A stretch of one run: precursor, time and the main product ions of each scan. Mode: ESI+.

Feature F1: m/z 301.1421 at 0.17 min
91.929 5
91.935 2
98.976 1
102.092 1
106.066 9
133.057 1
140.039 1
235.082 1
274.057 1
301.142 100

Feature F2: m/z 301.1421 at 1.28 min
58.895 1
91.933 2
93.058 2
102.092 2
106.066 8
217.059 2
242.062 2
301.142 100

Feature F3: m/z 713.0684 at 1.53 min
71.038 13
81.049 6
88.064 23
91.931 9
177.043 90
179.041 100
181.038 10
215.959 7
283.050 29
285.047 95
287.045 44
336.053 10
338.050 65
339.054 8
340.047 39
342.046 7
393.051 12
542.611 6

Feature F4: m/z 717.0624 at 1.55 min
71.038 10
88.064 9
89.061 7
90.061 6
91.932 11
177.044 37
179.041 100
181.038 62
232.044 5
285.048 51
287.045 84
289.042 41
338.050 25
340.048 67
342.044 48
393.053 10
395.049 11
497.131 6

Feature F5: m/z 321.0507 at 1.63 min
59.061 10
71.050 10
82.990 9
83.050 55
97.006 10
113.000 23
117.010 8
119.071 5
127.016 23
165.031 29
183.042 24
195.042 100
201.052 6
215.068 4
229.003 14
261.029 15
279.039 6
321.050 36

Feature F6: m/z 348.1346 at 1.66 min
59.061 37
60.056 6
88.113 100
89.116 4

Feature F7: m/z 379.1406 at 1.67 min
59.061 100
60.056 30
88.113 50

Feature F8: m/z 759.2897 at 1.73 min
73.048 13
91.058 33
91.929 13
149.046 9
167.056 18
184.073 29
239.096 5
281.052 5
297.124 100
298.126 13
299.062 34
299.139 5
300.062 10
359.028 10
360.027 5
583.256 100
584.260 21
759.286 16

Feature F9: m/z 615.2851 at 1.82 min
59.061 32
152.071 18
180.102 7
189.102 12
225.103 8
227.118 7
255.112 14
267.113 9
285.124 20
297.124 14
299.139 32
315.132 10
447.192 12
462.204 16
463.208 13
464.218 100
465.221 21
583.256 12

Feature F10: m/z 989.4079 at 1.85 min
98.976 17
143.002 31
161.012 17
233.049 10
251.060 16
295.086 13
337.096 31
355.107 100
373.119 22
383.101 17
397.115 17
425.114 20
453.108 13
477.105 11
513.129 34
635.239 70
636.241 12
691.263 29

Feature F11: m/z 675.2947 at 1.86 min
59.061 20
285.124 9
299.140 6
321.131 100
322.135 6
522.263 10

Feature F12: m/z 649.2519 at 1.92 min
59.061 36
88.113 3
91.932 5
212.129 4
231.112 4
255.113 11
299.140 100
300.143 15
301.119 5
326.126 5
428.157 4
429.168 3
546.150 3
649.254 20

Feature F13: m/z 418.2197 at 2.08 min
91.055 3
119.086 100
120.089 67
121.093 17
135.081 4

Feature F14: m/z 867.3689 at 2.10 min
91.930 6
437.195 12
453.168 100
454.171 13

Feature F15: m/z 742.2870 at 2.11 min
59.061 4
70.050 4
75.885 5
91.929 18
96.955 4
126.879 5
291.118 21
326.086 37
327.089 38
328.084 100
421.000 5
452.148 5
541.641 5

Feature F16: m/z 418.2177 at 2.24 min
119.086 100
120.089 67
121.093 17
135.081 4

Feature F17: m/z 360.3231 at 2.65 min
59.061 100
129.019 41
185.081 19

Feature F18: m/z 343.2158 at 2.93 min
59.061 100
105.034 4
163.076 3
301.141 30
302.144 13

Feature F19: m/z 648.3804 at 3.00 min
59.061 5
88.113 100
91.932 21
224.208 3
648.383 23

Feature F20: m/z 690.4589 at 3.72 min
59.061 5
91.931 20
104.108 3
203.107 16
208.083 3
259.169 100
260.173 10

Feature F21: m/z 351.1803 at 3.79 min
59.061 13
69.071 3
91.055 4
91.930 14
97.065 5
127.076 12
147.081 100
148.084 13
149.926 3
151.075 4
169.086 5

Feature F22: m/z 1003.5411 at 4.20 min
367.246 20
659.288 100
660.293 18

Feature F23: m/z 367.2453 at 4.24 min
75.957 5
88.113 15
91.933 22
206.238 6
276.998 7
367.245 100

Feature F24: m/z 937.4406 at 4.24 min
80.990 4
86.097 4
91.933 16
104.108 16
160.974 4
174.167 4
301.142 83
308.747 4
322.961 4
381.845 5
659.287 100
660.294 22

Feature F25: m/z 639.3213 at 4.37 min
57.071 10
83.050 42
117.011 40
147.021 13
165.032 15
175.016 60
181.027 34
227.047 12
231.078 8
275.068 10
321.030 14
331.131 90
369.184 19
377.091 29
387.194 38
433.154 73
583.261 9
639.322 100

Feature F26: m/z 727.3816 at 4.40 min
59.061 100
88.113 15
727.385 16

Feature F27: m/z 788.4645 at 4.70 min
59.061 4
86.097 4
88.113 100
91.933 14
184.074 39
189.031 3

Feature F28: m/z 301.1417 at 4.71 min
91.932 13
102.092 2
106.066 14
114.122 2
201.049 2
301.142 100

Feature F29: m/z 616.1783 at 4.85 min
59.061 4
91.927 5
91.933 18
94.928 3
233.215 3
268.769 3
498.152 32
499.150 4
557.163 47
558.166 6
616.177 100

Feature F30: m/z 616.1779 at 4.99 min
59.061 3
73.029 2
91.933 9
104.108 2
190.036 2
226.975 2
278.714 1
358.723 2
498.151 33
499.156 3
557.164 47
558.169 6
597.865 2
616.177 100

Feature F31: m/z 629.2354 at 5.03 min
59.061 4
73.029 7
91.931 10
331.103 100
332.105 14
343.103 34
629.235 30

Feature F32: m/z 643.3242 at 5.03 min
59.061 35
91.930 7
271.144 5
299.139 100
300.143 11

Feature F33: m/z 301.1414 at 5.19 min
50.969 2
59.930 2
73.878 2
91.128 2
91.933 13
102.092 8
106.066 5
124.074 2
157.903 2
249.875 2
301.142 100

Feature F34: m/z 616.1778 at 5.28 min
59.061 2
91.932 5
104.108 2
498.150 31
499.156 4
557.078 2
557.165 54
558.169 11
616.177 100

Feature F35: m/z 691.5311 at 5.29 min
59.061 5
59.938 2
91.931 9
140.905 2
172.969 2
184.074 5
224.148 2
309.278 4
351.015 2
353.734 2
398.198 2
453.299 4
471.964 2
552.843 3
631.195 3
655.246 2
691.530 100

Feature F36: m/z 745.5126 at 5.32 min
59.061 23
91.929 6
91.935 3
295.194 20
313.205 100
314.209 7
331.216 57
369.233 10
387.242 11
415.237 44
416.242 3
607.463 3
625.472 6
699.507 7

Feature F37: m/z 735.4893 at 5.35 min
91.930 4
131.003 4
184.074 8
295.194 21
304.247 4
313.205 100
313.238 6
331.216 52
369.234 20
387.242 14
405.210 6
433.494 4
454.083 4
607.464 4
625.472 6
630.203 5
631.200 13
699.511 19

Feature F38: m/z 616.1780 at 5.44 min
59.061 2
61.908 1
91.929 3
91.934 3
497.143 2
498.150 24
499.155 2
557.164 45
558.169 9
616.178 100

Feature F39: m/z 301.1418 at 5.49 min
71.059 1
80.949 2
91.932 9
102.092 3
106.066 7
301.142 100

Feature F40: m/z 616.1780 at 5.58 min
59.061 2
91.930 7
258.256 2
498.150 32
499.155 6
543.151 2
557.164 52
558.169 13
616.178 100

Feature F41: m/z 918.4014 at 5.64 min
72.909 4
91.933 4
184.074 10
498.152 10
521.143 41
522.147 9
594.167 13
612.181 5
638.160 26
656.170 100
657.174 24

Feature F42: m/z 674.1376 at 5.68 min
59.061 4
91.928 8
91.934 15
496.159 4
498.153 16
499.157 3
521.140 11
555.170 9
556.174 3
557.163 36
614.181 24
616.177 100
617.180 17
638.162 3
656.170 28
657.172 10
674.137 9

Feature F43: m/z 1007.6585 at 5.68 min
86.097 27
91.928 13
91.934 15
97.013 6
101.019 6
125.000 23
184.074 100
330.295 7
700.873 7
915.135 8

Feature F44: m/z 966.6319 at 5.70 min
184.074 6
188.083 4
203.107 22
259.169 100
260.173 10

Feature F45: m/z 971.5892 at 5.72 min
86.097 12
91.931 12
107.955 3
125.000 6
125.857 3
130.155 3
184.074 62
267.181 3
294.124 3
369.206 4
529.280 5
533.012 4
693.398 7
800.703 4
971.585 100

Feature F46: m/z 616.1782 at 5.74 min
59.061 4
88.113 1
91.933 4
498.151 30
499.155 5
557.164 46
558.167 6
616.178 100

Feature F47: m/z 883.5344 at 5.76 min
70.091 5
91.933 9
184.073 38
219.174 14
564.952 8
883.534 100

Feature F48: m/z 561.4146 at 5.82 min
59.061 7
78.022 4
88.877 5
91.932 19
232.746 6
294.806 5
393.163 6
540.064 5
561.414 100

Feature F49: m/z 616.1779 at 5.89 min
91.932 6
498.152 30
499.152 4
557.165 53
558.167 5
595.574 3
616.178 100

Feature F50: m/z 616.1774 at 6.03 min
59.061 3
61.908 3
91.930 10
143.190 2
198.121 3
344.214 3
354.804 3
498.151 35
499.152 4
505.489 3
557.164 51
558.170 15
616.177 100

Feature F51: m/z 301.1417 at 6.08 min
51.060 2
83.885 2
91.930 9
106.066 11
260.315 2
301.142 100

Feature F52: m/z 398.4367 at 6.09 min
58.947 3
59.061 18
79.005 3
90.978 3
91.932 6
121.831 4
171.995 4
230.247 4
273.233 5
398.437 100

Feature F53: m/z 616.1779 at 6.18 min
59.061 4
61.908 2
91.934 14
136.059 3
193.099 3
429.202 3
498.151 34
499.157 4
557.164 43
558.166 13
616.177 100

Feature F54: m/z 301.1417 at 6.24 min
91.932 8
102.092 3
106.066 9
155.881 1
301.142 100

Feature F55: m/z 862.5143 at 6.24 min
86.097 19
91.930 11
125.000 8
128.955 4
145.901 4
184.074 100
230.105 4
237.083 4
430.189 4
746.425 4
862.520 7

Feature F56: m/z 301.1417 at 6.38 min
55.008 1
91.930 4
91.935 2
102.092 2
104.926 1
106.066 7
301.142 100

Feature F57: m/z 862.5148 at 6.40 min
86.097 17
91.934 7
125.000 8
184.074 100
862.508 15

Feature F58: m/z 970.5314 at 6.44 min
86.097 20
125.000 13
184.074 100
185.077 4
970.526 14

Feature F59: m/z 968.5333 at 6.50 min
86.097 20
91.933 6
125.000 11
184.074 100
555.856 3
968.531 24

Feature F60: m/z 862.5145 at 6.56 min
60.082 4
86.097 21
91.932 5
125.000 9
184.074 100
862.514 13

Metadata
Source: Homo sapiens
MS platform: Q-Exactive
Preparation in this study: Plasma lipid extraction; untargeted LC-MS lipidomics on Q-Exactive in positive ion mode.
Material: plasma
Method: positive mode LC-MS, Q-Exactive
Clinical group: early-stage lung cancer
Data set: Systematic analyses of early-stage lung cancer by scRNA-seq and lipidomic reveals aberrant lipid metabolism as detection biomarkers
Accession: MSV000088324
